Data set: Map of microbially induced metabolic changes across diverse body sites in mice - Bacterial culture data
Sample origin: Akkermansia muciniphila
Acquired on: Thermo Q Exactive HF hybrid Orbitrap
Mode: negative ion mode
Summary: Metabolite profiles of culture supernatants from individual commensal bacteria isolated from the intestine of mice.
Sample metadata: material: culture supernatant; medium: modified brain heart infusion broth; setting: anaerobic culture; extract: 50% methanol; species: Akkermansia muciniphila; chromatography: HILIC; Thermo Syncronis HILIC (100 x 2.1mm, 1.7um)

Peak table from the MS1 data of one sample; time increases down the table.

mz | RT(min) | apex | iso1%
186.903 | 4.23 | 4.6e4 | -
274.857 | 4.23 | 3.8e4 | -
319.982 | 4.23 | 3.8e4 | -
188.092 | 4.23 | 3.4e4 | -
208.060 | 4.23 | 3.2e4 | -
293.048 | 4.23 | 3.1e4 | -
241.972 | 4.23 | 2.9e4 | -
339.896 | 4.23 | 2.8e4 | -
262.833 | 4.23 | 2.1e4 | -
343.081 | 4.23 | 2.0e4 | -
201.051 | 4.23 | 1.9e4 | -
424.030 | 4.23 | 1.7e4 | -
159.915 | 4.23 | 1.5e4 | -
411.223 | 4.23 | 1.4e4 | -
350.108 | 4.23 | 1.2e4 | -
388.123 | 4.23 | 1.2e4 | -
239.827 | 4.23 | 1.2e4 | -
243.819 | 4.24 | 1.1e5 | -
313.868 | 4.24 | 6.8e4 | -
388.186 | 4.24 | 6.1e4 | 21
85.029 | 4.24 | 5.8e4 | -
182.873 | 4.24 | 5.1e4 | -
290.862 | 4.24 | 5.0e4 | -
263.016 | 4.24 | 4.3e4 | -
229.860 | 4.24 | 4.1e4 | -
206.854 | 4.24 | 4.1e4 | -
225.913 | 4.24 | 3.7e4 | -
203.905 | 4.24 | 3.4e4 | -
273.977 | 4.24 | 3.3e4 | -
197.066 | 4.24 | 2.7e4 | -
285.839 | 4.24 | 2.5e4 | -
305.916 | 4.24 | 2.3e4 | -
291.097 | 4.24 | 2.3e4 | -
213.123 | 4.24 | 2.2e4 | -
349.932 | 4.24 | 2.2e4 | -
251.851 | 4.24 | 2.0e4 | -
208.851 | 4.24 | 1.8e4 | -
259.900 | 4.24 | 1.8e4 | -
200.880 | 4.24 | 1.7e4 | -
392.981 | 4.24 | 1.7e4 | -
292.859 | 4.24 | 1.6e4 | -
268.821 | 4.24 | 1.6e4 | -
468.098 | 4.24 | 1.5e4 | -
201.876 | 4.24 | 1.4e4 | -
324.839 | 4.24 | 1.4e4 | -
424.147 | 4.24 | 1.3e4 | -
393.186 | 4.24 | 1.2e4 | -
292.054 | 4.24 | 1.2e4 | -
229.951 | 4.25 | 8.8e4 | -
118.924 | 4.25 | 6.8e4 | -
376.163 | 4.25 | 5.2e4 | 22
114.934 | 4.25 | 4.2e4 | -
301.103 | 4.25 | 2.7e4 | -
308.097 | 4.25 | 2.7e4 | -
341.893 | 4.25 | 2.6e4 | -
183.847 | 4.25 | 2.4e4 | -
287.087 | 4.25 | 2.4e4 | -
95.013 | 4.25 | 2.0e4 | -
301.833 | 4.25 | 1.6e4 | -
399.169 | 4.25 | 1.6e4 | -
238.020 | 4.25 | 1.6e4 | -
440.111 | 4.25 | 1.5e4 | -
245.817 | 4.25 | 1.4e4 | -
332.004 | 4.25 | 1.3e4 | -
88.040 | 4.26 | 5.3e4 | -
303.919 | 4.26 | 3.8e4 | -
125.024 | 4.26 | 3.5e4 | -
311.108 | 4.26 | 3.0e4 | -
425.202 | 4.26 | 2.2e4 | -
91.028 | 4.26 | 2.1e4 | -
326.926 | 4.26 | 2.0e4 | -
167.836 | 4.26 | 1.2e4 | -
131.046 | 4.27 | 3.8e4 | -
179.011 | 4.27 | 2.9e4 | -
172.946 | 4.27 | 1.8e4 | -
57.967 | 4.27 | 1.6e4 | -
239.996 | 4.27 | 1.6e4 | -
95.050 | 4.27 | 1.3e4 | -
260.113 | 4.27 | 1.2e4 | -
244.967 | 4.28 | 6.6e4 | -
144.959 | 4.28 | 2.2e4 | -
183.029 | 4.28 | 1.9e4 | -
129.083 | 4.28 | 1.5e4 | -
269.982 | 4.28 | 1.2e4 | -
168.989 | 4.30 | 3.6e4 | -
212.978 | 4.30 | 2.9e4 | -
151.996 | 4.30 | 1.9e4 | -
520.249 | 4.30 | 1.1e4 | -
117.928 | 4.31 | 9.0e4 | 8
244.970 | 4.31 | 3.7e4 | -
198.087 | 4.31 | 3.6e4 | -
187.013 | 4.31 | 2.5e4 | -
101.060 | 4.31 | 2.4e4 | -
173.962 | 4.31 | 1.8e4 | -
139.039 | 4.31 | 1.6e4 | -
104.953 | 4.31 | 1.3e4 | -
202.071 | 4.32 | 7.6e4 | -
228.980 | 4.32 | 4.9e4 | -
169.047 | 4.32 | 3.7e4 | -
155.951 | 4.32 | 3.4e4 | -
